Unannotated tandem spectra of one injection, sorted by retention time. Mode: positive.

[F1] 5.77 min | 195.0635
m_z = { 195.063, 169.105, 154.044, 139.038, 138.035, 124.079, 124.010, 123.009, 111.019, 110.036, 109.003, 98.021, 83.019, 70.020, 69.001 };
height = { 24, 1, 3, 10, 100, 2, 2, 17, 3, 34, 5, 2, 6, 1, 2 };

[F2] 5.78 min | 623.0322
m_z = { 623.032, 559.016, 558.016, 541.008, 540.004, 478.984, 477.984, 475.990, 457.976, 455.981, 415.965, 413.969, 395.958, 393.962, 391.967, 373.955, 353.945, 351.950, 333.936, 331.942, 329.946, 309.936, 291.925, 290.912, 289.927, 287.931, 269.921, 125.959 };
height = { 100, 4, 30, 11, 91, 4, 41, 23, 6, 19, 15, 15, 4, 23, 4, 5, 5, 10, 4, 13, 4, 4, 4, 4, 7, 5, 4, 5 };

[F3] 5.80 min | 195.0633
m_z = { 195.063, 169.106, 154.043, 153.036, 139.039, 138.034, 124.010, 123.008, 111.019, 110.035, 109.002, 98.022, 83.019, 81.004, 70.021, 69.000 };
height = { 25, 1, 4, 2, 9, 100, 1, 15, 2, 27, 4, 2, 10, 2, 2, 3 };

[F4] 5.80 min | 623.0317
m_z = { 623.032, 558.015, 541.008, 540.003, 478.981, 477.983, 475.989, 457.976, 455.982, 415.964, 413.969, 393.961, 391.966, 373.955, 353.943, 351.950, 333.937, 331.942, 329.945, 311.933, 291.925, 289.929, 269.921, 245.917, 228.963, 204.951, 125.958 };
height = { 100, 31, 12, 98, 4, 40, 22, 7, 20, 15, 18, 23, 4, 5, 5, 9, 4, 11, 4, 4, 5, 7, 5, 4, 7, 4, 4 };

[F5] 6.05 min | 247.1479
m_z = { 165.085, 154.045, 148.057, 125.057, 124.053, 120.046, 107.024, 80.906 };
height = { 7, 11, 19, 8, 100, 12, 6, 4 };

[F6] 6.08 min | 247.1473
m_z = { 165.085, 154.043, 148.057, 125.057, 124.053, 120.046, 107.024, 98.021, 83.021 };
height = { 9, 4, 24, 5, 100, 9, 12, 5, 6 };

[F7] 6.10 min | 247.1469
m_z = { 165.085, 154.041, 148.058, 125.058, 124.053, 120.047, 107.024, 104.954 };
height = { 8, 7, 24, 5, 100, 4, 11, 4 };

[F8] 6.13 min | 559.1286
m_z = { 559.131, 519.272, 228.963, 186.969, 184.862, 166.985, 128.918, 104.954 };
height = { 100, 4, 31, 8, 10, 4, 6, 9 };

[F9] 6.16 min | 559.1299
m_z = { 559.128, 519.261, 357.060, 356.060, 301.196, 301.046, 286.988, 285.994, 285.000, 268.983, 266.876, 228.962, 227.024, 226.024, 225.031, 224.046, 223.042, 186.972, 184.863, 176.040, 128.920, 104.955 };
height = { 100, 2, 3, 1, 2, 3, 2, 2, 2, 2, 2, 9, 2, 2, 3, 2, 1, 2, 3, 2, 2, 2 };

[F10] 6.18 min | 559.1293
m_z = { 559.129, 519.259, 357.059, 355.059, 302.198, 301.197, 299.047, 287.000, 268.980, 266.871, 228.962, 225.024, 223.042, 195.067, 186.970, 184.863, 176.038, 128.921 };
height = { 100, 2, 5, 2, 2, 5, 2, 2, 4, 2, 10, 3, 3, 2, 3, 7, 2, 3 };

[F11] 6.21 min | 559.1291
m_z = { 559.128, 519.251, 357.057, 301.196, 268.981, 266.879, 228.964, 227.021, 186.971, 184.869, 176.037, 104.954 };
height = { 100, 11, 5, 11, 5, 6, 26, 7, 12, 7, 6, 9 };

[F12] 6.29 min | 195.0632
m_z = { 195.064, 154.041, 139.037, 138.035, 124.078, 123.009, 110.035, 109.003, 98.021, 83.018 };
height = { 25, 3, 7, 100, 2, 17, 28, 4, 4, 6 };

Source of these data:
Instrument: impact HD
Study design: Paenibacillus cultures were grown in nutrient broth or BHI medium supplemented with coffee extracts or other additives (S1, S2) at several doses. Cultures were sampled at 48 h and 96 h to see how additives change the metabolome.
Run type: pooled QC
Data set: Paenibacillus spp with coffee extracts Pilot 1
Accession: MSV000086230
